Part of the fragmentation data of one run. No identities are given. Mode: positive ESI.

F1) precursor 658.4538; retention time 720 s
655.9388 100
656.1879 92
656.4388 75
656.6912 38
656.9459 36
395.2514 29
175.1355 29
511.3462 28
569.3745 26
547.3655 25
439.2807 24
576.8895 24
388.2444 23
402.2592 23
621.4158 22
424.2740 22
526.3475 22
533.3488 22
453.2950 22
504.3242 22
475.3167 21
613.4063 21

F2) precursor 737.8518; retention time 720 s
438.2891 100
447.2943 100
496.3310 99
467.3117 98
389.2534 89
117.0967 88
505.3344 87
409.2681 82
679.4592 81
563.3755 76
525.3517 75
175.1376 71
621.4166 71
554.3704 62
380.2477 58
233.1786 53
186.1286 53
99.0868 38
438.7921 37
467.8116 36
108.0924 36
583.3954 35

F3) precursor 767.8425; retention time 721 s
745.1812 100
744.8437 91
745.5135 64
745.8506 36
746.1808 17
764.5241 16
764.8594 11
764.1871 11
765.1971 7
765.5211 5
746.5234 4

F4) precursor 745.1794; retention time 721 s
745.1799 100
467.3105 8
438.2897 7
496.3316 6
409.2684 6
737.5013 6
447.2934 6
525.3522 5
679.4587 5
505.3347 5
621.4182 5
389.2520 4
563.3760 4
554.3712 4
467.8113 4
380.2483 4
496.8325 4
438.7910 4
525.8527 3
117.0970 3
583.3918 3
175.1375 3

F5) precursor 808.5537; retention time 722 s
808.5542 100
99.0866 5
759.8535 4
533.3484 4
446.2903 4
504.3281 4
467.3097 4
759.5242 4
795.5425 4
475.3080 4
760.1921 3
562.3694 3
621.4185 3
496.3328 3
679.4600 3
505.3339 3
175.1374 3
447.2941 3
737.4955 3
186.1294 3
117.0963 3
388.2419 3

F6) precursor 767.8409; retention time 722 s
745.1791 100
744.8449 85
745.5135 74
745.8489 35
764.5246 23
746.1822 17
764.1897 17
764.8589 14
765.1888 7
765.5181 6
746.5109 5

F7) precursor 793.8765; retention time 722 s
793.8778 100
745.1805 18
744.8472 16
745.5146 10
438.2890 6
117.0964 5
511.3377 5
496.3304 5
569.3766 5
540.3569 5
453.2958 5
175.1377 5
467.3099 4
767.5139 4
424.2740 4
525.3545 4
447.2923 4
737.5012 4
99.0868 4
409.2688 3
745.8510 3
774.1946 3

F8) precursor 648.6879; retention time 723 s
648.6876 100
645.1846 14
645.4331 14
645.6876 13
645.9382 6
475.3107 5
646.9237 5
117.0969 4
424.2758 4
496.3340 4
438.2892 4
467.3063 4
431.2860 4
511.3415 4
447.2984 4
607.4037 4
644.9275 3
646.4260 3
388.2448 3
175.1379 3
540.3607 3
409.2660 3

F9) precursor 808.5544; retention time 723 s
808.5545 100
759.8538 5
446.2886 4
496.3287 4
438.2904 4
467.3130 4
117.0971 4
175.1370 4
504.3318 4
409.2710 3
475.3074 3
533.3485 3
87.0510 3
745.1817 3
679.4620 3
446.7928 3
157.1282 3
505.3359 3
795.5479 3
417.2672 3
737.4995 3
525.3535 3

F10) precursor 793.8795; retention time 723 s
793.8796 100
745.1811 18
744.8440 14
745.5163 10
745.8483 7
117.0968 6
453.2974 6
467.3135 5
438.2916 5
540.3563 5
482.3159 5
511.3375 4
525.3474 4
424.2754 4
175.1383 4
395.2549 4
447.2947 4
409.2718 4
737.4996 4
569.3789 4
679.4641 3
389.2543 3

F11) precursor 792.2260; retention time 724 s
744.8490 100
745.1819 98
745.5168 75
482.3121 43
737.5022 43
117.0968 43
453.2935 43
395.2534 41
505.3365 41
496.3311 39
789.2077 39
175.1386 38
569.3778 38
467.3116 38
447.2903 37
789.5400 37
438.2908 36
540.3593 36
745.8523 35
679.4621 35
788.8680 33
409.2713 33

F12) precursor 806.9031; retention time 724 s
117.0968 100
175.1368 88
157.1272 82
504.3306 82
475.3106 79
447.2940 76
99.0873 71
533.3486 70
446.2864 68
417.2694 67
496.3318 65
621.4186 65
388.2464 65
409.2687 63
463.2938 62
795.5479 62
525.3511 58
737.5034 57
233.1785 57
562.3764 57
563.3786 55
504.8282 53

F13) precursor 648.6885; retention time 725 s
648.6884 100
645.4337 12
645.1818 7
645.6831 6
438.2953 5
117.0969 5
475.3115 4
496.3336 4
526.3458 4
380.2476 4
467.3079 4
504.3329 4
646.4276 4
511.3365 4
489.3252 4
540.3546 4
409.2684 4
482.3148 4
460.3043 3
402.2611 3
533.8569 3
447.2898 3

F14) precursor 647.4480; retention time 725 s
645.1836 100
644.9330 72
645.6874 59
645.4287 52
467.3106 35
583.3972 35
525.8583 32
634.4212 31
496.3335 28
431.2807 28
511.3380 26
540.3656 26
453.2976 25
438.2914 24
533.3497 24
117.0980 21
467.8097 21
460.3038 21
395.2495 21
525.3469 20
504.3295 20
380.2494 19

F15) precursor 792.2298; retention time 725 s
745.1803 100
745.5143 64
744.8465 63
175.1372 58
453.2940 57
511.3386 52
117.0974 49
438.2928 49
482.3176 49
467.3112 42
496.3308 41
679.4688 35
409.2684 34
709.4705 34
621.4193 33
447.2948 33
569.3743 32
424.2740 31
380.2490 31
395.2539 30
598.4034 30
745.8531 30

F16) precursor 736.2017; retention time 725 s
467.3120 100
447.2957 83
505.3369 82
117.0968 81
496.3307 80
409.2698 73
175.1385 70
563.3795 68
438.2906 65
389.2520 64
621.4216 61
679.4590 57
525.3550 54
233.1786 53
380.2496 51
115.0817 47
467.8138 45
554.3752 41
438.7922 41
157.1268 34
351.2281 32
371.2450 32

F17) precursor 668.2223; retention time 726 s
525.3514 100
496.3339 93
648.9362 91
505.3277 88
563.3636 80
467.3066 75
409.2671 71
431.2830 68
226.9573 67
648.6879 66
648.4393 64
380.2477 63
639.3961 60
158.9695 59
438.2918 57
621.4109 57
117.0965 56
447.2795 56
554.3711 55
351.2292 54
592.3857 51
460.3098 49

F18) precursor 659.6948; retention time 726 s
659.6951 100
467.3064 5
496.3347 5
409.2680 5
583.3970 4
554.3729 4
431.2811 4
424.2767 4
512.3263 3
438.2900 3
518.3409 3
117.0961 3
461.2950 3
389.2550 3
570.3749 3
496.8325 3
447.2951 3
525.3489 3
453.2924 3
541.3568 3
577.3792 3
653.4143 3

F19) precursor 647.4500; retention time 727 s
645.1824 100
645.4366 78
644.9312 62
645.6858 46
460.3029 42
431.7826 39
438.2920 36
431.2809 35
402.2604 35
496.3313 35
117.0976 34
489.3257 32
525.3536 31
467.3152 31
496.8387 29
547.3675 29
380.2508 29
621.4152 28
583.3952 27
453.2976 27
447.2942 25
377.2153 25

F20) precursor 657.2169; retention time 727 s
525.3516 100
467.3139 71
496.3355 70
511.3361 70
460.3035 68
489.3201 66
389.2542 66
117.0972 58
157.1263 58
554.3731 58
482.3206 58
438.2910 54
475.3078 53
409.2702 53
584.3850 53
583.3961 52
512.3259 51
496.8314 50
431.2829 48
612.4105 48
490.3233 48
439.2820 46

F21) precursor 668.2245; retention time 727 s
648.6850 100
525.3548 97
648.9362 97
648.4436 92
447.2887 83
438.2868 82
409.2684 82
583.3995 80
226.9544 78
496.3297 77
563.3658 77
467.3140 75
505.3311 73
554.3730 73
117.0965 67
621.4057 64
460.3012 61
496.8325 61
389.2493 61
639.3924 60
175.1380 58
402.2617 56

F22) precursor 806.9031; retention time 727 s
117.0976 100
175.1386 61
504.3304 60
417.2677 57
233.1782 54
475.3058 53
505.3360 53
563.3773 50
562.3699 49
533.3479 48
438.2902 47
409.2708 47
737.4989 47
621.4156 46
99.0877 46
695.4565 45
447.2963 45
795.5426 44
446.2882 43
591.3858 43
467.3114 42
753.4958 38

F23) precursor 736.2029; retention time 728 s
117.0973 100
447.2962 92
438.2904 82
175.1385 82
467.3106 81
505.3374 75
389.2525 69
621.4197 66
679.4593 65
563.3783 62
496.3322 59
409.2703 59
496.8360 50
233.1794 48
380.2482 48
525.3521 47
554.3744 44
157.1272 40
87.0506 36
438.7919 36
467.8134 35
186.1290 33

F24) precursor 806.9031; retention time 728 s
157.1279 100
117.0978 93
175.1391 88
795.5395 80
447.2946 77
563.3740 74
533.3475 74
99.0874 72
562.3699 71
417.2669 71
496.3340 70
467.3135 65
591.3961 65
475.3074 63
525.3541 63
409.2734 62
438.2911 60
446.2872 57
233.1780 55
505.3354 54
679.4619 54
380.2465 50

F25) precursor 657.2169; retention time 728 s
467.3140 100
496.3291 81
431.2838 70
541.3504 68
389.2536 68
554.3728 66
547.3652 59
117.0972 57
525.3580 57
570.3723 53
599.3852 53
453.2979 53
583.4020 52
438.2885 51
621.4200 51
555.3694 49
380.2506 46
438.7955 46
157.1285 44
396.2471 44
177.1187 44
512.3281 43

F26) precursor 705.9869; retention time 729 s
703.7234 100
703.4675 78
703.9754 62
117.0962 46
704.4695 34
704.2194 31
175.1375 31
133.0919 27
505.3325 26
157.1294 26
446.2864 24
525.8561 24
381.2425 23
403.2542 23
692.9711 23
409.2699 23
693.4671 23
438.2895 23
621.4172 23
439.2812 23
447.2917 22
496.3307 22

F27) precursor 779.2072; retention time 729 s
779.2033 100
759.8568 9
467.3098 9
759.5259 9
117.0975 8
460.3036 7
409.2694 6
760.1902 6
438.2920 5
547.3685 5
777.0223 5
518.3470 5
525.3566 5
431.2825 5
99.0871 5
389.2526 5
402.2653 4
175.1380 4
460.8051 4
186.1308 4
737.5011 4
433.2759 4

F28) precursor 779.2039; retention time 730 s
779.2051 100
117.0970 7
759.5245 6
489.3264 6
460.3052 6
759.8569 6
679.4612 5
518.3458 5
447.2932 5
175.1384 4
467.3100 4
431.2850 4
525.3560 4
496.3332 4
737.5049 4
409.7722 4
547.3690 4
438.2896 4
433.2781 4
760.1915 4
99.0884 4
496.8359 3

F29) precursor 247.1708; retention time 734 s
124.0928 100
148.0922 22
165.1190 10
125.0961 9
107.0674 7

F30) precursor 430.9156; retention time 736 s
158.9695 100
90.9835 69
226.9554 42
184.8934 5

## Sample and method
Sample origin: Mus musculus
Acquired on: impact
Preparation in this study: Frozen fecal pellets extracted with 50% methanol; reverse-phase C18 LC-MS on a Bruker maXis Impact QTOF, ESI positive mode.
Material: feces
Health: Chagas disease (infected)
Method: LC-MS C18 positive ESI, maXis Impact
Time: day 64 post-infection
Latitude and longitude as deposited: 32.84 N, 117.26 W
Treatment: Trypanosoma cruzi infection (CL+Luc)
Extract: 50% methanol
Infection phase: post
Tags: Chagas, fecal, Trypanosoma cruzi
MassIVE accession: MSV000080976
